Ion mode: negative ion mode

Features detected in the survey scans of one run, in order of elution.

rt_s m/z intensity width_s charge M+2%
1005 967.771 3.2e1 4 - -
1005 1104.841 2.6e1 8 - -
1005 712.502 2.3e1 3 - -
1005 1177.821 2.2e1 3 - -
1005 125.930 2.1e1 6 - -
1005 423.326 4.0e1 7 - -
1005 1281.930 3.2e1 6 - -
1005 1161.885 2.9e1 5 - -
1005 1295.940 2.2e1 5 - -
1005 977.766 2.1e1 6 - -
1005 900.663 1.2e1 3 - -
1005 890.665 1.1e1 5 - -
1006 1090.823 6.0e1 9 - -
1006 1148.863 3.3e1 4 1 -
1006 1211.852 2.4e1 4 - -
1006 1048.794 2.2e1 4 - -
1006 874.674 1.5e1 3 - -
1006 691.514 2.5e1 3 - -
1006 1284.921 1.8e1 3 - -
1006 1197.864 1.6e1 4 - -
1006 1249.861 1.4e1 4 - -
1006 1169.855 1.3e1 7 - -
1007 101.935 4.0e1 5 - -
1007 1195.884 2.1e1 2 - -
1007 681.497 3.1e1 4 - -
1007 1063.782 2.6e1 5 - -
1007 125.927 2.2e1 3 - -
1007 878.686 1.1e1 2 - -
1008 915.655 4.5e1 3 - -
1008 923.656 2.5e1 6 - -
1008 114.935 2.4e1 7 - -
1008 1325.929 1.3e1 5 - -
1008 899.653 1.3e1 6 - -
1008 1076.800 1.0e1 3 - -
1008 1047.778 2.2e1 3 - -
1008 964.789 1.9e1 5 - -
1008 1100.819 1.9e1 5 - -
1008 875.629 1.7e1 5 - -
1008 409.272 1.6e1 3 - -
1009 485.284 5.8e1 10 - -
1009 759.611 2.6e1 6 - -
1009 136.891 1.5e1 4 - -
1009 713.483 2.9e1 11 - -
1009 1240.916 2.1e1 7 - -
1010 293.182 3.2e1 7 - -
1010 627.433 3.2e1 9 - -
1010 943.694 2.4e1 5 - -
1010 1123.809 1.8e1 4 - -
1010 1187.822 1.1e1 4 - -
1010 993.775 4.3e1 5 - -
1010 711.501 3.6e1 4 - -
1010 919.692 3.3e1 5 - -
1010 670.489 3.1e1 4 - -
1010 1131.817 3.0e1 3 - -
1010 1161.864 3.0e1 4 - -
1010 926.209 2.2e1 7 - -
1010 1175.878 2.2e1 4 - -
1010 1224.889 1.8e1 4 - -
1010 1311.948 1.6e1 5 - -
1010 486.282 1.6e1 11 - -
1011 977.753 2.2e1 4 - -
1011 1050.770 2.1e1 5 - -
1011 466.340 3.9e1 14 - -
1011 964.765 2.5e1 4 - -
1011 1151.813 2.1e1 4 - -
1011 1137.852 1.9e1 5 - -
1011 1009.785 1.3e1 3 - -
1012 1148.840 4.0e1 10 - -
1012 1102.820 3.3e1 5 - -
1012 982.760 3.1e1 5 - -
1012 574.431 3.0e1 4 - -
1012 395.254 2.8e1 11 - -
1012 1352.980 2.3e1 6 - -
1012 1023.776 2.1e1 4 - -
1012 1309.945 1.9e1 4 - -
1012 1012.810 1.7e1 7 - -
1012 1020.804 1.2e1 7 - -
1012 200.856 4.9e1 5 - -
1012 1210.876 4.8e1 11 - -
1012 1077.776 3.4e1 7 - -
1012 1093.809 2.9e1 4 - -
1012 1049.765 2.7e1 5 - -
1012 995.793 2.4e1 4 - -
1012 1063.774 2.4e1 3 - -
1012 907.714 2.2e1 5 - -
1012 1076.788 1.8e1 5 - -
1012 1086.813 1.7e1 5 - -
1012 1196.854 1.7e1 7 - -
1012 1326.945 1.3e1 3 - -
1013 904.684 5.9e1 6 - -
1013 1267.941 3.2e1 7 - -
1013 997.780 3.1e1 7 - -
1013 1143.819 3.0e1 4 - -
1013 1115.829 2.8e1 4 - -
1013 1297.917 2.4e1 5 1 -
1013 672.494 2.3e1 8 - -
1013 833.661 1.9e1 4 - -
1013 913.685 1.7e1 3 - -
1013 1167.814 1.4e1 4 - -
1013 467.347 5.1e1 8 - -
